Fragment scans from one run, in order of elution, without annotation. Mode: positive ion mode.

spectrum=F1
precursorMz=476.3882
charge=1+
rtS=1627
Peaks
467.7974|271;459.3090|10000;458.3080|1591;434.1115|212;421.3261|206;419.3938|220;415.8450|316;391.3527|365;
184.0266|208
//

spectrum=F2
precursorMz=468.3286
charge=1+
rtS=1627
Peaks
468.3288|2607;450.3183|3052;394.2922|1667;393.2910|419;314.3280|4390;313.3249|1284;312.3214|1804;296.3179|10000;
295.3147|3589;294.3113|5625
//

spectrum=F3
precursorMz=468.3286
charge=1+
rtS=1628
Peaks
450.3239|10000;449.3400|3247;448.3871|466;425.2803|314;314.3090|1711;313.3062|1071;312.2816|791;296.3275|202
//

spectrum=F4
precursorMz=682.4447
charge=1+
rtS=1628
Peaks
637.3322|5771;581.2721|7329;525.2107|2401;353.1827|10000;297.1207|1238;241.0594|790;229.0953|305;191.1398|273;
184.0694|262;177.1095|597;171.0771|211;165.0289|2172;134.0880|201;133.0841|2556;117.0893|350;102.0661|305;
97.0996|264;90.0612|211
//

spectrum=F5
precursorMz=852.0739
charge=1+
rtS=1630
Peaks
835.6675|332;834.9150|10000;833.6222|1199;824.3167|276;820.3910|370;807.7626|610;793.6637|988;791.9675|302;
791.3298|1043;789.3540|208;788.3905|445;770.6217|241;767.4478|297;764.5549|795;754.3606|325;729.1818|354;
728.3818|332;714.4614|328;695.5660|236;678.4769|275;668.0361|240;582.7721|240;568.2776|207;489.1139|240;
467.1124|229;455.1591|335;439.2492|282;435.4825|262;398.0289|281;352.0886|210
//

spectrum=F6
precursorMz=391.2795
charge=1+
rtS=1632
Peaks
373.2913|6201;361.1789|555;353.3854|211;349.1350|506;347.4026|401;335.0216|573;331.2368|443;317.2364|617;
306.3085|375;299.3175|3440;297.2497|373;293.3671|475;291.1871|385;281.3448|1174;279.1362|6992;276.1743|344;
261.1716|1259;251.0686|911;249.2112|353;231.2729|434;225.2159|533;195.1304|632;193.1942|351;191.0023|247;
189.1919|367;175.0802|293;171.1792|333;167.9780|414;167.0869|4246;148.9809|10000;141.1770|228;133.1346|624;
130.9839|1515;121.1521|221;119.0566|394;85.0923|685
//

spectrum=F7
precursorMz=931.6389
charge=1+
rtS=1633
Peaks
914.8483|321;913.8612|632;908.9219|550;901.9187|537;899.9528|224;889.5343|274;888.0781|200;871.8136|483;
870.9142|333;846.5981|745;815.1503|326;772.7151|211;716.7194|404;693.5408|226;692.6921|276;649.3459|331;
511.3227|238;510.2765|293;467.5521|266;466.8847|507;466.2778|10000;448.4220|1117;421.0862|269
//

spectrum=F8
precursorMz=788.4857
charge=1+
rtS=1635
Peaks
771.6249|10000;770.7024|2773;760.3606|1542;745.3750|1167;741.2491|1218;729.1769|671;728.4159|1217;717.9001|793;
713.4585|1208;708.4110|1824;698.1367|1713;691.3424|881;690.4994|1847;656.7576|1775;603.5815|5640;590.1266|958;
572.5460|839;570.4240|1162;567.5492|1566;561.2507|847;556.4507|1381;551.7211|682;522.3734|614;520.6240|623;
518.3752|1488;503.3802|1357;489.5605|931;488.5549|1019;460.2411|1019;438.2970|649;407.9520|592;393.3914|690;
381.3409|565;252.1830|563;184.0523|5557;175.0329|1204
//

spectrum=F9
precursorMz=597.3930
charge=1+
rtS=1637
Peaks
580.3817|1906;579.3018|1722;561.0196|247;539.3558|490;537.1224|400;523.9478|599;521.2966|215;512.4235|1829;
510.3619|346;219.0940|10000
//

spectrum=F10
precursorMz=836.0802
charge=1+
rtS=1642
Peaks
827.5217|440;819.9642|364;819.0754|10000;817.9211|1302;778.6382|236;777.6942|577;776.7443|1434;775.3590|375;
751.2087|323;749.6423|1619;748.5967|5205;747.6279|307;733.5162|594;721.6121|291;650.6229|258;628.5303|206;
591.6509|264;544.7704|221;449.2541|510
//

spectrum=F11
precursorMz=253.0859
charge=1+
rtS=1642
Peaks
248.9317|461;239.9160|1674;235.1979|660;235.1804|684;235.1588|643;235.1436|359;229.9203|7339;211.1446|565;
196.1660|1089;195.0974|483;195.0330|5654;193.1965|410;193.1221|475;193.0007|859;175.1451|429;171.8673|583;
168.9815|10000;161.1292|473;150.9724|431;150.9538|2019;140.9897|526;138.9913|616;132.9610|3550;126.9350|1516;
123.1150|1586;121.1006|705;119.0840|465;116.9664|9312;111.1149|616;109.0998|1910;108.9250|9985;107.0846|566;
98.9829|1035;95.0843|1986
//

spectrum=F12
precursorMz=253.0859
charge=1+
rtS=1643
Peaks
236.0734|268;235.1625|9707;217.2086|1048;211.0284|9468;209.1590|353;207.1561|727;197.0898|865;196.1814|496;
195.0015|10000;193.0539|4089;179.2050|327;177.0505|961;175.0509|848;169.0997|928;150.9766|254;147.1787|287;
141.1203|364;135.0724|257;123.1388|344;113.0381|280;59.0659|3828
//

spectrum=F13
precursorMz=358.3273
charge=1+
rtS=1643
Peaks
358.3268|5640;340.3162|1417;328.8471|274;322.3058|595;318.8517|1400;300.2853|7163;282.2748|5361;270.2749|370;
269.9624|273;265.2477|229;264.2646|314;252.2643|263;102.0900|10000
//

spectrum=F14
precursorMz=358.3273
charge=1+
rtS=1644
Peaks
358.3262|1088;350.1740|217;341.2629|849;340.2546|5601;330.2569|227;322.2765|270;300.2260|10000;284.2402|556;
282.2393|1617;248.1374|264;246.1276|591;245.1619|224;115.0314|381;102.0547|9287
//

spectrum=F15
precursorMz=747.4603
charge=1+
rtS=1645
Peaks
730.5990|811;729.5930|784;728.7677|353;703.5105|339;695.0602|266;689.4340|320;688.6202|388;687.3806|451;
686.2717|258;674.3463|207;662.1525|395;649.7391|280;637.3997|724;627.1833|203;618.4382|704;606.6061|368;
562.4069|302;548.4592|306;385.3286|217;185.0635|609;184.0239|10000
//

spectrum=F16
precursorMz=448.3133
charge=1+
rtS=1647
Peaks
434.2293|417;432.1372|4824;431.1392|2194;430.3077|2605;427.3173|231;413.2041|487;412.5049|523;405.8563|215;
405.2174|459;403.9970|308;403.2414|212;393.0687|325;392.2178|1625;390.3261|545;387.9944|1431;386.4245|254;
385.2042|456;370.2871|296;362.9590|239;349.3405|301;339.2482|210;336.1645|598;319.7646|210;317.8337|215;
308.0976|236;295.2986|2097;294.3462|10000;290.2941|381;280.1137|215;273.0195|424;220.0049|367
//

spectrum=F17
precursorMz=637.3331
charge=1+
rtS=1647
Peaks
637.3330|9185;581.2750|9487;525.2133|2355;393.0810|341;353.1828|10000;297.1209|1284;241.0590|753;239.0799|239;
229.0956|255;165.0288|1459
//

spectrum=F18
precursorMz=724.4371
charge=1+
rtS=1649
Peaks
722.8924|404;637.3315|10000;603.5259|469;581.2708|3896;525.2070|785;496.0358|337;429.0319|467;361.2664|551;
353.1819|2600;252.1904|546;246.0703|450;230.7941|459;229.1958|375;204.0034|1142;185.0754|500;184.0705|3860;
164.0064|503;154.9074|363;152.1050|588;120.9643|672;106.9545|373;92.1056|337
//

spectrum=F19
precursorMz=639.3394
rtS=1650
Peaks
639.3383|10000;583.2789|5474;582.2759|1246;527.2203|692;526.2138|345;355.1882|1620;354.1857|2072;353.1825|1183;
298.1243|137;297.1217|140;241.0586|114;165.0285|226
//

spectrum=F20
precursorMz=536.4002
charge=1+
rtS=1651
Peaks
536.3984|694;479.0560|324;475.2481|372;344.9713|463;299.0572|1082;281.0466|843;265.9975|282;224.9752|385;
223.9747|264;184.0704|3599;167.9771|209;149.0426|735;124.9980|967;104.1056|10000
//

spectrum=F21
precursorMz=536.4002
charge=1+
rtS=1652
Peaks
520.1734|572;519.0500|10000;504.3171|498;503.1133|3191;500.5692|238;496.1880|338;495.1245|3171;478.3459|262;
477.2957|3459;476.2533|1718;475.2448|1428;451.2201|206;281.0327|2035;184.0424|272
//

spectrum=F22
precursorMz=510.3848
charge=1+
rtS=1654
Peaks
510.3836|4338;449.2339|916;184.0705|1732;167.9773|406;124.9981|349;104.1057|10000
//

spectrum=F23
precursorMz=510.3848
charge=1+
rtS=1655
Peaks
493.3672|966;492.3676|1208;451.5315|385;450.2040|480;449.2999|10000;433.3389|237;184.0498|240;167.9947|999
//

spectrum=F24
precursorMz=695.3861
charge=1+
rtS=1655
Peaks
695.3833|603;637.3317|10000;581.2686|3542;525.2166|325;481.7283|284;471.6786|266;353.1830|2188;331.8982|317;
330.1952|262;325.7754|255;268.1907|277;207.0096|282;201.8358|267;184.0707|1768;173.8837|273;152.1615|264;
132.0329|268;126.0530|237;112.1208|254;104.1047|375
//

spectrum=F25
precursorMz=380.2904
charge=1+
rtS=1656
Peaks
380.2894|10000;324.2279|1207;268.1660|1613;212.1039|223
//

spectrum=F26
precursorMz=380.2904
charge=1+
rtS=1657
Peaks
380.2875|10000;363.2862|422;362.3560|252;324.2052|5039;321.0204|315;268.0777|6699;212.0469|462
//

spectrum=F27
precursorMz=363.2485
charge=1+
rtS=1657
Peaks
360.1813|227;345.3119|239;322.8492|512;313.2827|289;307.2611|300;307.1055|360;277.0740|215;271.9668|296;
247.8701|229;149.0211|10000;123.1165|366
//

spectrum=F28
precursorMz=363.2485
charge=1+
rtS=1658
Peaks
346.3126|235;345.2083|1150;307.2214|316;304.0528|205;303.2639|285;265.1701|2245;247.0351|10000;245.8166|359;
195.2115|439;148.9638|2776;99.0648|2383
//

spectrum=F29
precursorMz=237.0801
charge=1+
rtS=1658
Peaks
237.0810|223;195.0331|6699;152.9869|273;134.9767|1038;116.9664|10000
//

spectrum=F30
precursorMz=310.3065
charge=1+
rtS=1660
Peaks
310.3055|10000;228.2289|3325
//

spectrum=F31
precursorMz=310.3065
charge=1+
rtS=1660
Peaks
293.2540|7697;292.3283|10000;282.1115|625;278.2429|879;275.1267|781;274.3113|870;269.1173|1304;268.0685|1953;
266.1173|1356;264.3208|624;254.2070|653;252.1872|1899;250.1786|2546;236.2498|2234;233.1657|1414;229.2547|4681;
222.1005|703;208.0993|2207;176.0993|588;166.1444|807;151.1963|860;140.0118|1186;138.1639|779;126.0155|738;
109.1004|910;84.1201|623
//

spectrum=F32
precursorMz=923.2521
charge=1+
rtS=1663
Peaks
923.2510|4282;511.0992|908;495.0691|237;493.0894|10000;477.0587|3418;437.0281|268;315.0527|278
//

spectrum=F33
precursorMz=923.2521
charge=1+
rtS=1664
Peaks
671.1499|304;494.0501|217;493.0954|10000;477.0608|1165
//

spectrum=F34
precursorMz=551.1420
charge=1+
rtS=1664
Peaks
551.1417|10000;511.0993|1045;493.0897|8755;477.0587|3357;473.1557|219;437.0279|368;415.1354|186;373.1053|346;
299.0177|706;184.0708|482;148.9865|219;138.9909|1516;120.9806|488
//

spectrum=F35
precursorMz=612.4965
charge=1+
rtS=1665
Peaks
357.0634|316;355.0640|225;287.0020|247;285.0051|252;221.0813|246;177.1095|1918;149.0435|228;133.0841|10000;
131.0683|256;117.0894|966;111.1152|550;97.1000|1056
//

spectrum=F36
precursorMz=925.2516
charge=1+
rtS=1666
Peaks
925.2497|4084;513.0975|899;497.0672|229;495.0874|10000;494.0933|1292;493.0892|1009;479.0563|3777;478.0614|461;
477.0584|430;439.0259|327;317.0509|307
//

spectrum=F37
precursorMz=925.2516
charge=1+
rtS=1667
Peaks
925.2548|6411;673.2738|268;672.1364|211;496.0780|257;495.0695|10000;494.0774|4153;493.1132|4048;479.0563|1295;
478.1135|395;477.0526|442
//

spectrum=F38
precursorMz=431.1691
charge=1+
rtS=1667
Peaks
431.1668|522;414.1611|346;376.1099|1992;375.1067|559;320.0481|823;319.0447|532;244.0181|580;243.0148|1523;
226.0673|254;226.0075|1011;225.0641|372;225.0041|2443;180.0475|1750;179.0441|4517;162.0373|4124;161.0339|10000;
159.0187|204;149.0341|283;148.1180|633;147.1147|532
//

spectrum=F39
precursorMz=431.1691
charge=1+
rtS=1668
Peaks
415.3652|529;414.2217|720;376.1031|10000;375.1105|2864;358.2513|388;336.2102|799;321.9839|437;320.9991|247;
320.0269|3101;319.0441|1860;313.2552|280;312.3071|1405;311.3107|1072;280.1636|409;256.0956|356;244.0752|234;
243.0157|511;225.9653|1659;224.9790|3208;180.0443|512;179.0064|1137;161.9875|2430;160.9953|5898
//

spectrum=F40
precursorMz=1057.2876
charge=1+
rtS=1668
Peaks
1057.2871|10000;979.3019|381;923.2372|126;879.2490|157;805.1614|2095;655.1301|186;645.1343|3792;627.1234|1682;
625.1083|611;611.0933|2158;589.0746|93;571.0622|814;553.0391|76;533.1440|156;515.0002|331;477.0824|262;
456.9811|144;438.9708|145;429.1526|323;420.9608|153;415.1377|1810;393.0103|300;374.9995|88;359.0759|371;
359.0054|228;344.9897|84;179.0443|247;177.0284|293;161.0339|480
//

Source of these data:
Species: Homo sapiens
Mass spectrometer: LTQ Orbitrap Velos
Study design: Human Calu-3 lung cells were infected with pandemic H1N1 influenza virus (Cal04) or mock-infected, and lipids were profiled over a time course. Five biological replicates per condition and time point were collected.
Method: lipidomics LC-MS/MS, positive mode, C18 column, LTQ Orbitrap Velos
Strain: Calu-3
Time: 12 h
Extract: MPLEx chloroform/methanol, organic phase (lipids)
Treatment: mock infection
Material: cultured lung cells, lipid extract
Dataset: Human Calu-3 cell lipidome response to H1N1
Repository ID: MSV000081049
